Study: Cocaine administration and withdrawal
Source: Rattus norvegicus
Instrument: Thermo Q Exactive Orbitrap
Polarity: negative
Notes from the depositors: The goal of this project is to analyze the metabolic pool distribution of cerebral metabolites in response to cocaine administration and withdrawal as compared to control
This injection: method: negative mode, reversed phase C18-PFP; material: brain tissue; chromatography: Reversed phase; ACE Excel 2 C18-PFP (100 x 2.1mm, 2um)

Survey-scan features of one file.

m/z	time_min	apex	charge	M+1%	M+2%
315.3	5.98	7.5e3	-	-	-
684.3	5.98	7.3e3	-	-	-
381.5	5.98	7.0e3	-	-	-
753.7	5.98	6.5e3	-	-	-
361.4	5.98	5.9e3	-	-	-
355.4	5.98	2.4e4	1	39	-
976.1	5.98	1.9e4	-	-	-
689.3	5.98	1.4e4	-	-	-
85.0	5.98	9.3e3	-	-	-
521.5	5.98	8.4e3	-	-	-
604.7	5.98	8.3e3	-	-	-
451.6	5.98	7.2e3	-	-	-
429.1	5.98	7.1e3	-	-	-
457.5	5.98	6.5e3	-	-	-
815.8	5.98	5.9e3	-	-	-
407.6	5.98	5.4e3	-	-	-
893.0	5.99	3.4e4	1	83	-
792.5	5.99	3.1e4	-	-	-
692.4	5.99	2.3e4	1	52	-
976.4	5.99	1.4e4	1	68	-
679.4	5.99	1.3e4	-	-	-
603.9	5.99	8.4e3	-	-	-
562.6	5.99	7.7e3	-	-	-
782.5	6.00	3.4e4	-	-	-
452.4	6.00	2.1e4	1	32	-
688.4	6.00	1.9e4	-	-	-
566.4	6.00	1.5e4	1	46	-
636.9	6.00	1.3e4	-	-	-
945.3	6.00	1.3e4	-	-	-
435.4	6.00	1.2e4	-	-	-
461.5	6.00	7.6e3	-	-	-
711.6	6.00	7.3e3	-	-	-
703.7	6.00	6.5e3	-	-	-
436.3	6.00	6.0e3	-	-	-
595.3	6.00	2.2e4	-	-	-
91.0	6.00	1.9e4	-	-	-
844.6	6.00	1.3e4	-	-	-
795.5	6.00	1.2e4	-	-	-
929.9	6.00	9.4e3	-	-	-
498.5	6.00	7.7e3	-	-	-
963.4	6.00	7.6e3	-	-	-
370.6	6.00	6.9e3	-	-	-
979.7	6.01	2.9e4	1	35	-
665.7	6.01	2.7e4	1	56	-
663.8	6.01	2.5e4	-	-	-
761.6	6.01	2.0e4	-	-	-
650.9	6.01	1.8e4	-	-	-
905.5	6.01	1.4e4	-	-	-
866.4	6.01	1.3e4	-	-	-
796.4	6.01	1.3e4	1	62	-
971.6	6.01	1.1e4	-	-	-
843.5	6.01	1.1e4	-	-	-
817.6	6.01	1.1e4	-	-	-
931.0	6.01	9.9e3	-	-	-
685.5	6.01	9.5e3	-	-	-
448.5	6.01	7.9e3	-	-	-
754.8	6.01	7.1e3	-	-	-
991.8	6.01	7.0e3	-	-	-
705.7	6.01	7.0e3	-	-	-
295.3	6.01	6.7e3	-	-	-
501.4	6.01	6.2e3	-	-	-
979.0	6.02	3.6e4	1	36	28
731.5	6.02	1.8e4	1	46	-
783.5	6.02	1.7e4	-	-	-
942.2	6.02	1.5e4	-	-	-
964.0	6.02	9.1e3	-	-	-
733.6	6.02	7.8e3	-	-	-
714.8	6.02	7.6e3	-	-	-
884.3	6.03	3.4e4	-	-	-
826.6	6.03	1.9e4	1	53	-
978.2	6.03	1.8e4	-	-	-
666.6	6.03	1.1e4	-	-	-
728.7	6.03	1.0e4	-	-	-
719.7	6.03	1.0e4	-	-	-
682.1	6.03	8.2e3	-	-	-
301.2	6.03	8.1e3	-	-	-
294.4	6.03	5.9e3	-	-	-
691.8	6.03	2.1e4	-	-	-
689.7	6.03	1.8e4	-	-	-
327.4	6.03	1.8e4	1	23	-
912.3	6.03	1.7e4	-	-	-
701.7	6.03	1.3e4	-	-	-
960.7	6.03	1.1e4	-	-	-
307.4	6.03	1.1e4	-	-	-
373.6	6.03	1.1e4	-	-	-
393.4	6.03	9.8e3	-	-	-
678.6	6.03	9.8e3	-	-	-
750.9	6.03	8.0e3	-	-	-
715.5	6.03	5.8e3	-	-	-
185.0	6.04	1.4e4	-	-	-
782.0	6.04	1.2e4	-	-	-
842.5	6.04	1.1e4	-	-	-
639.3	6.04	9.0e3	-	-	-
990.0	6.04	8.0e3	-	-	-
989.0	6.04	6.2e3	-	-	-
899.3	6.05	3.4e4	-	-	-
956.4	6.05	3.2e4	-	-	-
325.4	6.05	2.5e4	1	31	-
392.9	6.05	1.6e4	-	-	-
868.8	6.05	1.5e4	-	-	-
